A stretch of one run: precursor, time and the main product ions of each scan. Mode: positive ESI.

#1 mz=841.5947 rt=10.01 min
strong (>30%): 159.005 227.012 266.024 293.285 365.145 431.025 499.028 567.029 567.058 577.589 703.054 839.774
medium (5-30%): 217.219 228.015 461.008 532.916 535.405 695.468

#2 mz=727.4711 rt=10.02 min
strong (>30%): 153.173 256.841 266.039 342.307 352.991 369.330 393.259 454.416 463.353 499.026 560.312 685.615 687.632 712.730 725.610 725.639 725.688 725.766

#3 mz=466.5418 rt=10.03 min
strong (>30%): 207.891 214.254 233.166 259.926 283.175 287.140 388.860 395.723 397.185 444.316 463.177 463.290 463.785 464.252 464.305
medium (5-30%): 244.939 256.925 396.848

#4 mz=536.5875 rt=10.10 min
strong (>30%): 495.297 496.304
medium (5-30%): 159.043 199.059 265.966 271.115 314.844 319.797 327.200 380.786 442.812 447.755 453.788 464.087 497.309 513.274 533.454 533.840

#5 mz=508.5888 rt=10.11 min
strong (>30%): 194.966 210.118 226.949 238.921 254.281 256.296 265.963 299.789 306.895 363.217 371.165 438.280 451.778 460.312 475.336 476.300 481.326 492.545

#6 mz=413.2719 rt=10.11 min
strong (>30%): 115.070 134.095 138.149 182.113 206.965 208.994 269.100 274.926 279.080 282.020 301.140 302.151 329.674 343.133 345.900 347.827 410.470 411.474

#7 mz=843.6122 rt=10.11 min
strong (>30%): 226.948 230.101 301.184 355.178 373.200 413.267 430.909 446.892 455.279 583.395 669.474 698.176 709.450 771.485 772.477 778.568 810.296 841.574

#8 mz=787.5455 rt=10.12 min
strong (>30%): 165.124 176.133 221.191 226.952 250.219 304.981 325.212 393.293 413.259 430.918 461.812 473.775 495.297 512.787 562.850 630.943 785.499 785.860

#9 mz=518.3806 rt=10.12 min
strong (>30%): 305.129 361.193 473.316 474.318 518.375
medium (5-30%): 158.973 160.129 209.190 306.130 362.192 379.195 408.426 413.268 417.254 448.910 460.218 484.289 516.501

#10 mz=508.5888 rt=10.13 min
strong (>30%): 184.889 201.871 208.876 226.932 256.293 270.313 271.153 281.135 306.891 307.083 321.846 336.805 369.165 400.703 421.210 439.149 496.232 505.323

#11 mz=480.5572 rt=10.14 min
strong (>30%): 413.265 478.227
medium (5-30%): 189.012 228.261 242.279 243.281 244.086 244.285 272.134 286.304 343.209 394.266 413.120 462.427 465.836 474.294 477.260 478.547

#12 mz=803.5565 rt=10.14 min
strong (>30%): 413.263 414.268
medium (5-30%): 158.960 225.184 226.949 283.690 301.142 340.255 410.463 415.256 495.290 634.884 734.407 801.507
weak (<5%): 202.035 228.954 430.906 800.618

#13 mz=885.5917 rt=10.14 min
strong (>30%): 413.263 494.561 495.296 495.564 496.297
medium (5-30%): 362.916 410.473 414.269 494.730 496.563 497.306 752.503 771.982 786.790 789.495 814.537 845.083 883.589

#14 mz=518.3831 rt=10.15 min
strong (>30%): 226.947 305.129 361.192 451.371 452.369 473.316 474.319
medium (5-30%): 121.064 134.856 158.977 263.196 315.193 321.328 362.945 414.254 428.768 475.322 516.355

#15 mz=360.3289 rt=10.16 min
strong (>30%): 90.980 149.025 158.964 166.089 185.883 226.951 269.282 289.119 306.135 307.146 336.126 358.258

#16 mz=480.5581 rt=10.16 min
strong (>30%): 270.321 413.271 414.282 441.282 462.423 477.218 478.231
medium (5-30%): 165.011 170.013 179.887 242.285 254.277 360.319 365.811 371.160 388.815 440.276 478.298

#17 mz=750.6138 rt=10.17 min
strong (>30%): 413.261 414.269
medium (5-30%): 158.970 242.189 257.112 280.191 301.137 360.325 412.994 415.269 455.277 483.269 511.281 613.332 613.899 709.380 733.482 747.848

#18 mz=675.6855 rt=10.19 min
strong (>30%): 338.339 339.345
medium (5-30%): 111.114 135.123 139.112 139.140 142.117 156.137 198.189 243.272 312.204 321.313 322.322 332.913 340.347 368.772 401.940 675.678

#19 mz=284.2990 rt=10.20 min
strong (>30%): 74.031 95.084 109.099 142.867 143.105 144.112 166.136 201.044 219.110 228.272 233.014 245.098 245.881 257.739 259.131 260.071 267.291 282.171

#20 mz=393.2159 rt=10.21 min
strong (>30%): 111.121 149.025 151.107 163.112 177.085 184.982 297.726 306.899 349.176 360.317 390.182 391.189 391.275

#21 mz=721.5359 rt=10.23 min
strong (>30%): 685.504 686.503 703.514 721.530
medium (5-30%): 171.113 173.095 226.947 290.179 430.912 632.483 650.490 667.486 687.520 688.514 704.517 705.504 718.805 719.499

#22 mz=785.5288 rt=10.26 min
strong (>30%): 122.096 129.991 133.083 226.950 647.914 783.485
medium (5-30%): 219.160 242.923 269.963 311.140 425.955 444.872 446.005 641.904 645.394 671.464 706.453 713.400

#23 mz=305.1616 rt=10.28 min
strong (>30%): 162.914 218.862 238.906 269.272 283.845 303.103 303.142

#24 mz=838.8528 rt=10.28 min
strong (>30%): 226.950 566.889
medium (5-30%): 147.996 158.963 195.111 226.983 317.920 362.928 425.358 430.911 438.679 506.841 634.869 702.863 707.658 771.474 771.547 835.536

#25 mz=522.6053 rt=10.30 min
strong (>30%): 270.282 270.316 520.578
medium (5-30%): 149.090 184.892 204.885 271.314 320.857 320.915 324.903 331.110 360.324 433.268 483.279 490.318 496.884 504.361 519.553

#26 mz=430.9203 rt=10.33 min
strong (>30%): 226.950
medium (5-30%): 93.072 158.965 191.111 228.952 292.884 294.934 303.064 320.864 345.887 361.393 362.913 382.709 397.239 397.739 428.282 429.239 429.311

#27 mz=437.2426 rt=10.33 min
strong (>30%): 105.121 165.008 189.061 217.990 232.974 252.871 300.964 302.171 320.858 322.864 354.120 357.145 380.718 391.307 393.306 394.252 403.827 434.280

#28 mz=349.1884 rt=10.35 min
strong (>30%): 88.874 133.085 266.273 281.075 301.888 303.151 306.275 308.840 346.292 347.135 347.222 347.318

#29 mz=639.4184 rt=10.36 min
strong (>30%): 90.976 154.131 171.058 173.137 199.989 226.949 238.893 283.268 284.270 321.289 327.131 363.118 371.233 437.179 494.549 569.313 635.409 637.349

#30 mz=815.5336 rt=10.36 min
strong (>30%): 158.959 214.121 226.950 270.973 285.244 286.945 348.258 427.425 498.921 523.628 534.276 535.270 536.270 544.644 643.931 746.417 812.604 813.547

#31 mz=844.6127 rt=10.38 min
strong (>30%): 844.600
medium (5-30%): 158.959 204.084 216.900 226.952 227.946 291.172 362.929 427.273 430.924 437.194 479.852 522.589 673.919 768.722 774.278 841.586 842.583

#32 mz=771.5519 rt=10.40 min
strong (>30%): 226.949 362.923 430.911 498.899 566.886 768.537 769.520
medium (5-30%): 634.878

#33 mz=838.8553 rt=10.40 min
strong (>30%): 226.950 362.920 430.920 566.891 702.860 771.537 772.544
medium (5-30%): 158.964 191.134 192.071 474.292 498.904 567.899 568.365 575.863 770.852 773.547 821.612

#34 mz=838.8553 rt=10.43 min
strong (>30%): 226.949 362.926 430.912 634.858 702.866 771.537
medium (5-30%): 227.953 424.481 566.885 603.106 671.078 703.863 770.857 771.479 772.493 772.542 777.548 821.602

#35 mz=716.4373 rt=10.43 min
strong (>30%): 716.427
medium (5-30%): 158.965 185.098 226.954 243.942 257.909 265.978 301.163 352.809 364.185 432.155 464.246 480.229 515.310 525.344 535.257 696.460 697.452

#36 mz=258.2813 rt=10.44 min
strong (>30%): 256.275 256.301 258.278
medium (5-30%): 150.995 218.948

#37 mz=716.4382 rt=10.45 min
strong (>30%): 132.988 226.946 230.152 242.919 243.937 269.855 306.889 336.931 345.223 362.932 432.228 446.884 480.283 484.322 604.377 651.780 686.415 713.512

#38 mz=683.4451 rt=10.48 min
strong (>30%): 75.900 158.962 175.112 197.968 226.953 264.863 273.147 295.186 455.033 483.876 498.911 506.323 566.881 613.340 618.730 663.525 667.422 676.596

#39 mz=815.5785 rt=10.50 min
strong (>30%): 226.949 294.947 403.190 534.260 535.268 536.268 537.268 543.689 555.973 632.359 810.614 811.558 813.568
medium (5-30%): 362.940 366.231 533.242 746.664 812.587

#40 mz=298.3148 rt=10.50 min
strong (>30%): 154.156 177.088 184.889 185.890 233.115 251.139 252.872 258.273 271.217 279.147 296.288

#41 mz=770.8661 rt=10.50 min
strong (>30%): 226.951
medium (5-30%): 265.971 290.222 294.939 301.159 345.212 354.909 362.925 430.917 469.912 498.893 566.880 634.866 745.783 766.509 767.528 768.536 770.863

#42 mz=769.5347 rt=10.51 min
strong (>30%): 226.949 362.927 769.523
medium (5-30%): 121.069 137.052 158.963 202.010 227.968 265.970 291.241 401.964 498.900 556.404 566.883 765.496 766.523 766.569 767.511

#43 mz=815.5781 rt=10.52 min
strong (>30%): 226.952 362.933 430.914 535.267 610.908 801.579 813.570
medium (5-30%): 189.081 197.110 276.195 482.340 535.331 536.272 582.881 751.529 783.564 812.145 812.574

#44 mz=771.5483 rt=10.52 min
strong (>30%): 226.949 769.521
medium (5-30%): 132.989 158.960 184.906 187.067 206.982 291.889 294.937 362.924 430.915 498.901 502.836 555.358 566.878 602.422 634.881 769.190

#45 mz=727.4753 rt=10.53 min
strong (>30%): 178.098 184.888 226.946 359.204 361.070 458.803 475.241 521.587 592.812 616.064 642.384 657.358 685.428 716.514 723.544 725.457
medium (5-30%): 281.069 660.798

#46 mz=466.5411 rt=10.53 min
strong (>30%): 121.102 184.109 229.235 255.059 265.151 265.956 271.315 283.179 315.187 351.225 373.208 401.151 427.320 428.283 463.281 463.295 464.271 464.786

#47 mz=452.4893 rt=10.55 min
strong (>30%): 150.026 168.009 172.112 194.104 199.093 203.905 222.144 229.234 256.260 287.853 301.160 307.151 317.904 386.424 409.356 436.233 450.166 450.292

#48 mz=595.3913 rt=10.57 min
strong (>30%): 226.957 252.871 258.280 273.144 320.861 362.926 389.851 482.813 485.304 492.553 521.124 522.297 525.284 526.294 552.946 592.396 592.658 593.448

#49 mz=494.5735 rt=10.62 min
strong (>30%): 226.949 362.924 492.395 492.545
medium (5-30%): 158.962 204.089 309.867 395.236 419.354 430.905 452.480 455.327 458.940 463.267 471.785 492.288 492.467 492.787

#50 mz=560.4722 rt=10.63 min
strong (>30%): 158.962 240.983 265.958 271.210 300.158 325.061 363.156 365.112 371.173 466.989 475.488 491.280 529.832 547.329 556.737 557.319 557.423 558.551

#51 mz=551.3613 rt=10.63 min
strong (>30%): 226.944 252.883 254.278 298.973 303.135 441.291 479.262 481.260 492.551 503.259 506.555 506.963 519.334 534.548 540.339 546.803 548.580 549.809

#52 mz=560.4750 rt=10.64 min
strong (>30%): 167.069 177.115 178.085 218.916 223.079 284.907 289.105 304.221 307.152 310.327 319.137 424.909 529.308 535.323 547.311 557.270 558.281 558.330

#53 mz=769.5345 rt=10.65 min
strong (>30%): 226.950 769.525
medium (5-30%): 158.962 362.924 430.911 483.317 498.902 566.890 765.479 766.537
weak (<5%): 129.995 147.069 320.858 325.856 344.795 349.304 438.335 632.822

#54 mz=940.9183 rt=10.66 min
strong (>30%): 522.594 523.599
medium (5-30%): 226.950 265.961 282.965 312.297 430.911 437.178 442.306 449.414 498.902 521.488 521.592 524.600 525.628 529.345 566.894 634.896

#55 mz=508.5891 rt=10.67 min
strong (>30%): 441.298 442.300
medium (5-30%): 132.987 158.968 256.308 270.314 271.909 284.293 284.330 306.892 371.156 437.234 443.299 449.797 505.343 505.800 506.543 506.559

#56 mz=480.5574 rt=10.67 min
strong (>30%): 441.297
medium (5-30%): 242.169 256.314 321.887 355.165 442.303 463.985 476.154 478.232 478.309 478.531
weak (<5%): 179.168 258.306 298.159 311.197 344.138 466.441 478.367

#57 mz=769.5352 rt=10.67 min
strong (>30%): 158.962 226.951 430.916 441.292 498.899 566.894 730.530 766.539
medium (5-30%): 120.993 265.962 362.928 437.194 549.876 566.881 634.859 729.273 732.536 767.537

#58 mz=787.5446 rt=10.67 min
strong (>30%): 787.534
medium (5-30%): 226.949 359.212 785.507
weak (<5%): 115.085 139.110 158.962 167.110 294.933 301.181 379.929 401.925 469.933 475.359 592.794 721.468 747.836 784.848

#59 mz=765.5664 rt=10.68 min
strong (>30%): 175.112 194.120 226.951 240.159 265.956 295.187 345.228 348.285 349.293 362.921 430.916 498.917 566.887 601.398 631.835 686.939 711.525 731.537

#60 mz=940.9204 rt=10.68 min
strong (>30%): 522.596 523.598
medium (5-30%): 143.106 158.963 226.950 285.102 294.948 362.928 430.911 443.287 447.091 520.583 523.690 524.606 525.381 561.483 605.900 828.988

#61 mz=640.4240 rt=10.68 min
strong (>30%): 129.985 155.070 158.963 160.987 199.096 265.956 283.263 301.170 323.228 336.924 339.927 428.313 430.904 437.149 441.303 507.148 513.249 621.665

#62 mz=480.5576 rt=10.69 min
strong (>30%): 441.296
medium (5-30%): 107.969 256.298 442.298 478.238 478.286
weak (<5%): 120.988 189.015 210.115 240.269 265.959 373.224 443.307 450.671 453.922 477.244 477.815 478.175

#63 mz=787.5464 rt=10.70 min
strong (>30%): 154.062 226.950 317.212 441.299 447.895 785.493
medium (5-30%): 122.098 158.965 203.064 243.943 325.070 373.231 488.141 506.292 516.789 625.899 720.825 780.537

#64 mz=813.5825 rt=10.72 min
strong (>30%): 226.951 534.263 535.270
medium (5-30%): 150.126 151.115 200.955 227.955 247.213 294.941 397.262 469.981 498.895 508.274 536.273 537.272 604.398 810.497 811.574

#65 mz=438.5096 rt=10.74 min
strong (>30%): 165.091 214.250 226.946 248.033 256.253 257.961 287.142 369.152 371.168 379.289 391.799 406.732 406.828 408.250 409.659 410.497 420.388 427.675

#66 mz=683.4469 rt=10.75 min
strong (>30%): 140.065 158.964 184.892 201.095 207.140 226.958 256.040 295.184 427.259 470.201 478.228 520.788 524.834 527.336 566.882 589.359 664.480 681.423

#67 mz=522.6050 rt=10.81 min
strong (>30%): 184.886 270.314 320.861 520.577
medium (5-30%): 177.114 240.270 252.878 253.876 270.149 308.254 348.184 391.034 441.348 455.300 485.781 519.562 520.333 520.633

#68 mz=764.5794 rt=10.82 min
strong (>30%): 179.106 181.155 226.946 231.141 488.228 616.344 639.469 657.484 658.472 664.427 690.356 691.368 692.377 700.203 711.523 729.530 730.528 748.542

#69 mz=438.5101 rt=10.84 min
strong (>30%): 129.989 197.808 215.260 232.130 233.141 233.981 242.282 301.172 304.980 309.831 315.158 331.809 360.192 381.302 397.304 408.429 417.265 435.829

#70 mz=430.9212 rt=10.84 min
strong (>30%): 226.950
medium (5-30%): 127.108 158.962 228.961 239.087 294.936 311.290 320.862 345.185 359.131 362.919 415.247 427.911 428.245 429.199 429.288 429.318 429.370

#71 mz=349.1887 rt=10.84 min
strong (>30%): 236.258 243.039 249.014 306.240 307.258 346.310 347.133 347.170 347.296

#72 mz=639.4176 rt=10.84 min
strong (>30%): 132.090 156.077 158.963 226.948 259.115 259.923 283.256 299.252 362.305 437.144 444.354 485.785 528.623 569.317 571.380 621.687 634.882 635.369

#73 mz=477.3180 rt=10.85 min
strong (>30%): 135.087 155.099 184.887 189.083 239.148 242.285 256.298 262.902 270.980 296.892 308.889 416.270 419.223 441.259 441.313 457.289 475.196 475.805

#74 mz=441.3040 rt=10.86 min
strong (>30%): 438.502 439.506
medium (5-30%): 438.240
weak (<5%): 315.159 439.245

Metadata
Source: Cyanobacteria
Instrument: maXis
Preparation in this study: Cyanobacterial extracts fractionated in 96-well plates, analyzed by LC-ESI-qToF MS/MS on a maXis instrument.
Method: LC-ESI-qToF MS/MS, maXis
Dataset: Cyanobacteria
